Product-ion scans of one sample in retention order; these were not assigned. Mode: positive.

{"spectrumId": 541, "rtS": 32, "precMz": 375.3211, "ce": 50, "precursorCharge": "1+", "msms": [[53.141, 1.00], [66.282, 0.96], [226.545, 0.99]]}

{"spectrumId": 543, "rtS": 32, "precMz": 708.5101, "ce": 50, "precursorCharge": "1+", "msms": [[327.079, 0.77], [383.139, 0.69], [411.416, 0.12], [439.205, 0.50], [495.265, 1.00], [551.329, 0.90], [607.396, 0.32]]}

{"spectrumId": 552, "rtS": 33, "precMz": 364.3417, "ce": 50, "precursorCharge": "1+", "msms": [[60.096, 1.00], [65.349, 0.90], [73.615, 0.94], [120.639, 0.92]]}

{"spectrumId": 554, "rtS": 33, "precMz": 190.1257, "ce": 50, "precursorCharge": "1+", "msms": [[49.055, 1.00], [100.569, 0.89]]}

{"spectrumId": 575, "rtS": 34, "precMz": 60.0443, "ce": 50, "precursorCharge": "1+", "msms": [[42.034, 0.01], [43.018, 0.35], [60.044, 1.00]]}

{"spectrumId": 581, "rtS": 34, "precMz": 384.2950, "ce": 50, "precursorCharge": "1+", "msms": [[52.870, 0.70], [53.764, 0.75], [54.336, 0.66], [56.704, 0.77], [59.049, 1.00], [76.480, 0.69], [92.480, 0.87], [116.355, 0.82], [174.355, 0.78]]}

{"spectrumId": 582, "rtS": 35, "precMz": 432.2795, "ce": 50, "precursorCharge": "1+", "msms": [[51.944, 0.89], [69.233, 0.89], [75.750, 0.88], [94.995, 0.93], [103.823, 1.00], [120.202, 0.85]]}

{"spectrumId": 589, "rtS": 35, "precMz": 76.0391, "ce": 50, "msms": [[55.063, 0.17], [76.039, 1.00]]}

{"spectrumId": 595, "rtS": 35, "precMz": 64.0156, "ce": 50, "msms": [[52.640, 1.00]]}

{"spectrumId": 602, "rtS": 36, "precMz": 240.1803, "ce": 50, "msms": [[50.049, 0.88], [57.040, 0.79], [60.896, 0.84], [64.026, 0.88], [73.912, 0.92], [75.913, 0.84], [75.918, 0.86], [75.924, 0.86], [78.963, 0.79], [109.922, 0.80], [124.904, 1.00], [127.054, 0.95], [144.112, 0.91], [177.229, 0.96], [185.877, 0.76], [186.066, 0.89], [205.757, 0.81], [236.760, 0.88]]}

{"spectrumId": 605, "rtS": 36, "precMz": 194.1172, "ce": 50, "msms": [[74.101, 0.14], [92.124, 0.16], [107.050, 0.16], [135.044, 1.00], [194.117, 0.72]]}

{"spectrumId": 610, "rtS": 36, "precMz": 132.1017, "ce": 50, "msms": [[86.096, 1.00]]}

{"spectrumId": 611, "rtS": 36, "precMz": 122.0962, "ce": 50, "msms": [[51.838, 0.06], [122.096, 1.00]]}

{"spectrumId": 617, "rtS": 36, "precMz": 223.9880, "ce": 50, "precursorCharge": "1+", "msms": [[75.597, 1.00], [76.360, 0.99], [84.543, 0.93], [154.208, 0.83], [165.471, 0.89]]}

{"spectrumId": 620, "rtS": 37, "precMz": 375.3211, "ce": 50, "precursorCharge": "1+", "msms": [[72.158, 0.95], [72.896, 1.00], [139.196, 0.99], [177.111, 0.88]]}

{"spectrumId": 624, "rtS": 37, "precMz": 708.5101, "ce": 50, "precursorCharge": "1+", "msms": [[114.064, 0.10], [163.828, 0.10], [203.219, 0.10], [203.799, 0.11], [224.091, 0.12], [327.077, 0.65], [383.142, 0.49], [439.203, 0.52], [495.267, 1.00], [551.328, 0.73], [607.390, 0.38]]}

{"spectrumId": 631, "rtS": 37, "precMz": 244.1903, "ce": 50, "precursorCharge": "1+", "msms": [[50.622, 0.79], [73.981, 1.00], [87.566, 0.94], [168.552, 0.98]]}

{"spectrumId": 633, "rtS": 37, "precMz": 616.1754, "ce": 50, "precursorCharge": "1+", "msms": [[309.352, 0.33], [349.667, 0.39], [422.930, 0.35], [497.145, 0.79], [498.151, 0.63], [557.165, 0.96], [616.181, 1.00]]}

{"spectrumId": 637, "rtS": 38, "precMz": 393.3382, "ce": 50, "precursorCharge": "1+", "msms": [[54.002, 0.11], [79.960, 0.10], [88.036, 0.09], [250.160, 0.13], [251.167, 0.24], [322.252, 1.00]]}

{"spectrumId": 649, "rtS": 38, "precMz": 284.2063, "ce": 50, "msms": [[94.295, 0.99], [267.955, 1.00]]}

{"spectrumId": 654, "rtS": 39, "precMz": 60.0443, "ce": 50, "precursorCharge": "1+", "msms": [[42.034, 0.01], [43.018, 0.35], [60.044, 1.00]]}

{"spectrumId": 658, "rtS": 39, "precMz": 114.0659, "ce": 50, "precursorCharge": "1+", "msms": [[44.049, 0.96], [68.050, 0.16], [114.066, 1.00]]}

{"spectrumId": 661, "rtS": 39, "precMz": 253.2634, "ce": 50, "msms": [[63.210, 0.17], [253.263, 1.00]]}

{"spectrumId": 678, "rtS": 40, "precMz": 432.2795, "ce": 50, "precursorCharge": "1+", "msms": [[89.060, 1.00], [207.021, 0.56], [391.004, 0.57], [403.819, 0.55]]}

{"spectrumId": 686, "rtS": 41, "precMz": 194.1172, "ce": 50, "msms": [[58.065, 0.30], [135.044, 1.00], [174.830, 0.15], [194.117, 0.61]]}

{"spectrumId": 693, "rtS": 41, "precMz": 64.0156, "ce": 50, "msms": [[42.144, 1.00], [60.195, 0.95]]}

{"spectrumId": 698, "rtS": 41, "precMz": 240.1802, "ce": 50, "msms": [[58.997, 1.00], [79.252, 0.98]]}

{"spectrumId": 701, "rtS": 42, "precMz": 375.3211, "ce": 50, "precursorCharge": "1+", "msms": [[55.330, 0.78], [123.478, 0.83], [128.278, 0.98], [157.778, 0.96], [199.670, 0.88], [219.531, 0.89], [242.280, 0.87], [305.206, 1.00]]}

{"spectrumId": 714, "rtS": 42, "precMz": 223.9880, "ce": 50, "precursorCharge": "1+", "msms": [[68.989, 0.82], [70.928, 0.67], [81.098, 0.70], [95.040, 1.00], [95.061, 0.80], [167.163, 0.84]]}

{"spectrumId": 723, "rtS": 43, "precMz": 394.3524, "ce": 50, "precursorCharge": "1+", "msms": [[79.018, 0.63], [86.998, 0.55], [89.060, 0.53], [323.255, 0.79], [394.350, 1.00]]}

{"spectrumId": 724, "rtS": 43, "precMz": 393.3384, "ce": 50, "msms": [[66.469, 0.13], [88.587, 0.14], [113.449, 0.14], [117.853, 0.16], [128.002, 0.14], [130.686, 0.14], [148.478, 0.14], [322.253, 1.00]]}

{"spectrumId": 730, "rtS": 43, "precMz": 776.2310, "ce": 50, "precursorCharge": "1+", "msms": [[91.057, 0.40], [114.075, 0.29], [118.984, 0.26], [149.044, 0.32], [225.043, 0.99], [266.996, 0.31], [281.051, 0.49], [285.008, 0.69], [299.063, 0.52], [355.071, 1.00], [359.030, 0.52]]}

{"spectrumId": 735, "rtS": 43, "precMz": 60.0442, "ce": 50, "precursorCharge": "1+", "msms": [[42.034, 0.01], [43.018, 0.36], [60.044, 1.00]]}

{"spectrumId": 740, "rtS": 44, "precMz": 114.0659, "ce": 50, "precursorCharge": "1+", "msms": [[44.049, 1.00], [114.067, 0.99]]}

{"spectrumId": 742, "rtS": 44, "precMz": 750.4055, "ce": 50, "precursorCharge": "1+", "msms": [[80.896, 0.05], [161.842, 0.06], [175.113, 0.10], [219.093, 0.13], [253.066, 0.06], [299.025, 0.07], [471.152, 0.09], [693.353, 0.28], [709.380, 1.00], [750.409, 0.30]]}

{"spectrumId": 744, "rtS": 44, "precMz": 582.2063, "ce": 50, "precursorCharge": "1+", "msms": [[119.434, 0.93], [119.632, 0.88], [123.904, 0.81], [185.975, 0.84], [230.145, 0.88], [308.635, 0.86], [384.645, 1.00]]}

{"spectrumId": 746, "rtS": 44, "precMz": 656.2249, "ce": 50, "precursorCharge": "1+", "msms": [[174.898, 0.95], [273.774, 1.00], [586.672, 0.93], [638.456, 1.00]]}

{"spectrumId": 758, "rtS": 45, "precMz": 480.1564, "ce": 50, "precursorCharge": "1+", "msms": [[52.094, 0.75], [52.524, 0.84], [66.970, 0.74], [71.788, 0.76], [81.960, 0.85], [82.887, 0.89], [97.832, 0.96], [110.365, 0.73], [115.196, 1.00]]}

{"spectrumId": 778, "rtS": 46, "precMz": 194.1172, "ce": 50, "msms": [[107.049, 0.25], [135.044, 1.00], [142.992, 0.21], [194.118, 0.55]]}

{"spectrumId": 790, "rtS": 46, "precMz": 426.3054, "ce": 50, "msms": [[52.400, 0.11], [59.049, 0.33], [101.059, 1.00], [162.305, 0.14], [315.576, 0.14]]}

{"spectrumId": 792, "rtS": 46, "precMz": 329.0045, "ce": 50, "msms": [[95.399, 0.09], [98.984, 1.00], [218.107, 0.09], [276.037, 0.10]]}

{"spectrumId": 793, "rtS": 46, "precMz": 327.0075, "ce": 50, "msms": [[98.984, 1.00], [101.814, 0.09], [154.731, 0.09], [214.580, 0.08], [220.598, 0.09], [242.230, 0.09]]}

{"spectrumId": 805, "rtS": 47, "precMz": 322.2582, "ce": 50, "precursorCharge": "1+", "msms": [[56.716, 0.78], [62.150, 0.88], [73.323, 0.73], [104.616, 0.62], [110.552, 0.74], [171.026, 0.81], [171.138, 1.00]]}

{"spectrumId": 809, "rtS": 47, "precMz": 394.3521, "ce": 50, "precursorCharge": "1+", "msms": [[57.070, 0.41], [134.096, 0.40], [160.085, 0.33], [266.285, 0.35], [376.308, 0.47], [394.348, 1.00]]}

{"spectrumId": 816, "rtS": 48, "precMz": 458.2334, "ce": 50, "msms": [[58.906, 0.22], [95.968, 0.22], [119.086, 1.00]]}

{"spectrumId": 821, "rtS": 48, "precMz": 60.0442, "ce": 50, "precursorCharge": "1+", "msms": [[42.034, 0.01], [43.018, 0.36], [60.044, 1.00]]}

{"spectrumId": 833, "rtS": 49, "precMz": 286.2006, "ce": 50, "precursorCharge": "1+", "msms": [[50.762, 0.79], [78.546, 0.80], [101.413, 0.76], [177.992, 0.81], [203.031, 0.81], [278.005, 1.00]]}

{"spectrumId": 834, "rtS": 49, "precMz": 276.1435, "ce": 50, "msms": [[83.272, 0.96], [88.732, 0.85], [155.124, 0.97], [167.691, 0.85], [173.680, 1.00]]}

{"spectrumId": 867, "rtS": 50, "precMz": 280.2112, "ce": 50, "msms": [[59.969, 0.90], [82.449, 0.78], [143.080, 0.99], [144.221, 1.00], [217.976, 1.00], [230.618, 0.91], [277.607, 0.89]]}

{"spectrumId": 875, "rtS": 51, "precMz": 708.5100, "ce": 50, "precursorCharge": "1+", "msms": [[251.047, 0.10], [271.219, 0.09], [327.078, 0.81], [383.140, 0.64], [439.204, 0.62], [478.907, 0.10], [495.265, 1.00], [551.326, 0.80], [607.395, 0.46]]}

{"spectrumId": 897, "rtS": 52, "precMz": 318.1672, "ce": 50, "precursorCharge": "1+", "msms": [[50.905, 0.97], [70.084, 0.90], [71.954, 0.83], [77.877, 0.83], [85.918, 0.86], [86.079, 1.00], [117.846, 0.86], [122.865, 0.95], [132.147, 0.90], [141.157, 0.95], [157.941, 0.89], [188.807, 0.83], [225.912, 0.84], [227.178, 0.92], [245.100, 0.90], [269.836, 0.98], [274.343, 0.87], [292.009, 0.90]]}

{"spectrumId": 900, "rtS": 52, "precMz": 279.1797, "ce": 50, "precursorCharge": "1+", "msms": [[106.905, 1.00], [201.047, 0.99], [219.843, 0.81], [238.824, 0.85], [245.157, 0.78]]}

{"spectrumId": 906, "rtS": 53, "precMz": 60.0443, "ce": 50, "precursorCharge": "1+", "msms": [[42.034, 0.01], [43.018, 0.37], [60.044, 1.00]]}

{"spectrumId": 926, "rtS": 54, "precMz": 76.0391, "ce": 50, "msms": [[47.563, 0.19], [76.039, 1.00]]}

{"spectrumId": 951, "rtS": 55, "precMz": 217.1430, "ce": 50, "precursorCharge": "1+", "msms": [[179.984, 1.00]]}

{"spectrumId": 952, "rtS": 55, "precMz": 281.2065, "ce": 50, "msms": [[59.049, 1.00], [87.044, 0.99], [114.059, 0.55], [223.252, 0.46], [242.772, 0.45]]}

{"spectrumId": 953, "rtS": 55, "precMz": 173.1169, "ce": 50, "msms": [[51.011, 0.81], [97.885, 1.00]]}

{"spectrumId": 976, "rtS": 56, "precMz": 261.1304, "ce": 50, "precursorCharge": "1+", "msms": [[85.939, 0.83], [104.039, 1.00], [180.032, 0.78], [235.752, 0.79]]}

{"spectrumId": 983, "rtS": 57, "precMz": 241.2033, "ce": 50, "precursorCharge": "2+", "msms": [[58.065, 1.00], [71.591, 0.03], [81.070, 0.14], [84.081, 0.05], [123.117, 0.15], [127.558, 0.04], [129.481, 0.03], [140.143, 0.05], [241.205, 0.05], [342.262, 0.20]]}

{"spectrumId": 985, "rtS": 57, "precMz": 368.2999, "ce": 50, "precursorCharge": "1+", "msms": [[105.906, 1.00], [145.127, 0.80], [206.881, 0.84], [219.097, 0.91], [226.272, 0.78], [231.142, 0.85]]}

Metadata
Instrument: Thermo Orbitrap Exploris 240
Sample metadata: run type: blank
Dataset: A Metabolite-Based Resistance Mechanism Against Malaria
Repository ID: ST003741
